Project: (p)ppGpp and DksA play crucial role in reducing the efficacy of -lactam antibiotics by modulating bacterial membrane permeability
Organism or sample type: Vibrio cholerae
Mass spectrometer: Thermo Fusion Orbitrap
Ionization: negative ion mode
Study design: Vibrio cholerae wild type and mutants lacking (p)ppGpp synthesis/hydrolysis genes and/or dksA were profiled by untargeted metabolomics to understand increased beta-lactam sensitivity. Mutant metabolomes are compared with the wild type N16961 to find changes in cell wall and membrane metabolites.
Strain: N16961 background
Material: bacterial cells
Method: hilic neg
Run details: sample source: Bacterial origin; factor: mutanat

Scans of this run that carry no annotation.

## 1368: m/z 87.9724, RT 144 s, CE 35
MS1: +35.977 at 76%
60.1212:94 61.9642:90 81.2942:100 83.0974:87

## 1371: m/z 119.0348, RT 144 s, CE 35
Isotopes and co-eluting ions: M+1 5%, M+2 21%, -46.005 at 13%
59.0135:100

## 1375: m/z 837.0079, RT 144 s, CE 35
70.9457:100 72.9426:48 87.9722:87 89.9690:36 123.9487:46 125.9457:43 140.9753:76 142.9725:80 193.9781:37 195.9755:49 301.9825:40 354.9863:32 355.9841:24 356.9820:26 408.9855:25 409.9851:36 436.4869:26 445.3211:32 462.9883:39 463.6532:30 481.3221:37 481.9891:24

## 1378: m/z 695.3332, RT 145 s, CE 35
70.9457:76 72.9427:69 87.9723:80 89.9691:50 123.9487:54 125.9457:50 140.9753:98 142.9725:100 149.9985:21 193.9784:61 195.9755:96 197.9728:42 246.9817:31 248.9792:39 252.9735:22 303.9801:25 354.9855:25 356.9825:31 409.9859:26 460.9942:22 462.9886:32 464.9856:31

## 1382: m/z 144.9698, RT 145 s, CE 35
54.9700:41 59.0133:63 61.0798:33 72.0087:41 83.0135:39 83.0497:99 99.0444:52 100.0035:54 101.0601:100

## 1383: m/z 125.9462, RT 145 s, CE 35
53.4228:50 63.3947:51 68.9953:100 80.0083:52 88.2981:56 89.0794:60 96.1998:62 98.4484:63

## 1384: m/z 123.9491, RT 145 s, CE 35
60.3022:84 62.1325:100 72.3757:99 73.9890:78 77.5276:87 82.6164:81 85.1321:75

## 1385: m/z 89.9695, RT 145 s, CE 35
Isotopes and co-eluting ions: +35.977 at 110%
60.4478:99 66.0667:95 70.6316:99 70.7065:100

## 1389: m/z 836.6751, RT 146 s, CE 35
55.9712:29 70.9455:99 87.9720:94 93.1154:32 121.9919:35 123.9490:41 125.9458:49 140.9752:100 142.9721:87 195.9764:54 226.8130:29 256.3017:30 275.0563:27 276.8199:32 354.9857:55 389.7363:32 408.9852:31 463.6547:37 489.4788:30 497.6617:41 718.5671:36 733.9235:32

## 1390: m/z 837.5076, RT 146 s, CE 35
70.9456:80 72.9426:65 87.9722:69 89.9691:30 123.9488:52 125.9457:29 140.9753:87 142.9724:100 144.9694:26 162.8367:23 162.8528:24 193.9784:59 195.9758:48 215.0646:23 248.9796:38 316.9864:24 354.9854:24 407.9894:26 408.9880:26 462.9906:30 463.6534:28 503.2943:23

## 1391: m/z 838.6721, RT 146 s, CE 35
72.9427:64 82.8767:52 87.9722:94 89.9690:70 125.9464:57 134.8433:50 140.9750:72 142.9725:100 193.9769:50 195.9758:67 242.7410:48 358.9810:50 592.7877:57 716.1411:62

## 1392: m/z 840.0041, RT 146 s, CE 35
70.9455:100 123.9484:68 140.9751:70 146.9720:55 173.0211:51 334.8183:54 340.8263:55 350.2633:67 357.3551:64 411.4651:54 420.3021:63 464.9855:73 488.3376:60 501.3682:60 508.8039:67 514.0069:73

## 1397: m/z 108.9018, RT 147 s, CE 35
61.9373:13 76.8736:14 93.8781:15 108.9016:100

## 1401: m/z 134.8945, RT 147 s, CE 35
59.0134:3 65.0142:25 66.0095:9 92.0250:100 99.9254:27 107.0358:3 134.8942:63

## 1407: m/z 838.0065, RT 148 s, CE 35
108.9049:84 133.0730:85 197.9394:75 202.9627:86 593.8257:89 707.9628:100 762.5738:90 766.8108:77

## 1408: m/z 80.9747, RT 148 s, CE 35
53.1352:83 53.3648:89 61.6704:100 68.7280:85

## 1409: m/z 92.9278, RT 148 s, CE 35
59.0134:23 62.9318:27 65.0141:38 71.8777:24 92.9275:100

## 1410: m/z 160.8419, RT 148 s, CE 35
57.0341:9 59.0135:12 61.9878:8 71.0134:12 96.9916:7 99.0083:15 160.8415:100

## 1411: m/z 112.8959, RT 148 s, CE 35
63.1724:3 66.9907:3 68.9954:100 70.7327:4 78.4136:3 88.7554:3 89.3335:3 110.6059:4

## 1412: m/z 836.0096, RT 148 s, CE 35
53.9567:72 90.0846:83 103.9148:79 150.0014:95 175.9977:79 210.1104:87 253.2153:91 315.3221:94 673.5557:100 765.2133:94

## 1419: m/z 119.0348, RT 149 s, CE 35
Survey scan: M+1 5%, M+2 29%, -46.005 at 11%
59.0135:100

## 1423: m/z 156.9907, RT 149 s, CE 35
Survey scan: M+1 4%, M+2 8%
59.0135:100

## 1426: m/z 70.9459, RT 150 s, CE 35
59.0511:91 61.9383:100

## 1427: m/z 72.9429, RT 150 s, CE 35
51.7074:84 52.3452:83 60.1588:95 69.4995:100

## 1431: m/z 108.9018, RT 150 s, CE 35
51.9473:27 59.8393:37 59.8431:31 65.2960:30 66.4796:33 68.4961:35 88.7802:31 90.4592:34 90.7965:28 98.0027:32 103.8165:36 108.9013:100

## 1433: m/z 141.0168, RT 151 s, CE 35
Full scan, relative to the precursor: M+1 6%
59.0135:100

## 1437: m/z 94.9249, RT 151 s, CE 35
67.8354:100 82.1770:90 82.2987:92 82.3079:90 84.6930:92

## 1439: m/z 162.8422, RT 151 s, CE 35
57.9625:5 61.9880:5 68.0348:5 95.0907:6 103.1184:5 146.0077:5 150.9780:5 159.0431:6 162.8384:100

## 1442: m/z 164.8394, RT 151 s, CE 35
58.0901:13 121.0289:42 164.8360:100

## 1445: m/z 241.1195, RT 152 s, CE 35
59.0133:57 92.9277:100 197.1290:43 217.1573:17 241.1187:30

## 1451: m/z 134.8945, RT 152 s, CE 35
59.0133:2 65.0141:25 66.0094:9 92.0250:100 99.9254:16 107.0356:2 133.0149:2 134.8942:37

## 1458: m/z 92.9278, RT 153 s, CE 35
50.3851:31 52.5794:35 59.0134:49 63.6091:39 64.4197:37 65.0140:100 67.7771:39 89.6216:37

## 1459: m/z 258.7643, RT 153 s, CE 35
80.9647:9 84.0717:6 108.9015:100 110.8986:76 110.9753:5 122.0241:13 123.1387:4 135.0308:11 154.8969:6 176.2094:5 179.0728:5 199.1701:8 221.8415:6 247.9004:5

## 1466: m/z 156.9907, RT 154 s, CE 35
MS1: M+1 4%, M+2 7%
59.0135:100

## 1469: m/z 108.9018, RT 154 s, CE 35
51.3736:84 55.4050:95 56.0479:97 57.5753:86 59.8631:91 62.6955:81 79.8306:100 82.6846:99

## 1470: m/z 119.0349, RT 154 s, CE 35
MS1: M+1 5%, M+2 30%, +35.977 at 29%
59.0135:100

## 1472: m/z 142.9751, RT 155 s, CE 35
59.0135:100

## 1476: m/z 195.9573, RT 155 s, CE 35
54.0364:5 59.0135:39 95.9280:5 122.0244:31 160.8416:100 171.8594:5 175.8762:8

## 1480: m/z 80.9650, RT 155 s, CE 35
54.9059:85 62.4718:82 62.7189:90 72.3464:77 74.6919:74 78.9057:91 78.9913:100

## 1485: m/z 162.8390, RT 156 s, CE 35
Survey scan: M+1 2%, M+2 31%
61.9879:10 76.9337:7 89.0241:57 117.1026:6 162.8385:100

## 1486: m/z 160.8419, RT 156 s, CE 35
59.0134:13 71.0133:7 99.0080:7 99.9187:7 106.0819:9 160.8416:100

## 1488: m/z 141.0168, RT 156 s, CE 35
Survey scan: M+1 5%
59.0135:100

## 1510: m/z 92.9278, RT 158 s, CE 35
59.0134:65 64.0062:43 65.0140:100 76.0324:42 89.9315:43

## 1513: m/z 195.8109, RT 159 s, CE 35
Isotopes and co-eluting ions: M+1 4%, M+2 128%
59.0134:25 150.0946:6 160.8417:100 195.8108:16

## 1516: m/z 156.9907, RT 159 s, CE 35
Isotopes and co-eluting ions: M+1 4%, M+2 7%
59.0135:100

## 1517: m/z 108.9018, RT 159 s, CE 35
54.1200:91 55.4718:100 65.3025:84 104.2225:90 104.9845:98

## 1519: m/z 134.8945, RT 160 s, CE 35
59.0133:2 65.0142:26 66.0094:10 92.0251:100 99.9254:10 106.0281:2 134.8942:26

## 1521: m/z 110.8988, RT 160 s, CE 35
57.0142:90 58.3378:95 65.1661:92 72.4994:98 75.1744:99 102.1086:100

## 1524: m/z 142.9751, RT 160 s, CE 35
59.0135:100

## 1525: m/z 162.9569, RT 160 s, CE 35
53.9295:3 57.0455:3 59.0135:3 61.9879:4 63.0393:3 79.0326:4 89.0241:100

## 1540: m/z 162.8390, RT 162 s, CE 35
56.9756:4 59.0636:4 61.9879:8 77.9402:4 89.0241:100 119.0352:4 162.8384:40

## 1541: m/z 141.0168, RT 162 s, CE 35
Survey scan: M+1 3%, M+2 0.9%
59.0135:100

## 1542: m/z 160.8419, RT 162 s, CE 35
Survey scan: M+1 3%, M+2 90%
50.3013:10 52.6011:13 53.8293:10 58.1418:12 59.0134:20 73.2121:11 76.8704:11 80.6123:11 134.4920:11 151.5136:13 160.8418:100

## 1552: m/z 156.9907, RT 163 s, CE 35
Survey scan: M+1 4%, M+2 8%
59.0135:100

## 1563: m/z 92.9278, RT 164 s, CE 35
53.0820:47 59.0134:64 65.0140:100 76.9490:43

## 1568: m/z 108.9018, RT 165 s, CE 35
81.0861:47 89.0304:47 108.9014:100

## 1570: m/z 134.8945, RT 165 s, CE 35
59.0134:3 65.0142:28 66.0094:10 92.0250:100 99.9254:18 107.0357:3 134.8942:48

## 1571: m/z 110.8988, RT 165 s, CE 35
65.9378:100 77.8778:86 110.8990:98

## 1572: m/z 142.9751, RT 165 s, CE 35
59.0135:100

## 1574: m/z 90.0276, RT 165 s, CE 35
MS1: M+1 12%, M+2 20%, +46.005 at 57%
71.0133:36 79.9335:41 83.0051:37 90.0272:100

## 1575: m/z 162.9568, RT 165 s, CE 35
58.9429:12 61.0231:14 61.9880:24 89.0241:100

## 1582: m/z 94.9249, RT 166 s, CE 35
51.6751:77 51.8743:82 54.2328:83 55.5775:88 59.4021:86 60.5653:77 63.7697:85 81.3208:82 86.2519:88 90.4522:100

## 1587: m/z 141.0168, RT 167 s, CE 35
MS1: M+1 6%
59.0135:100
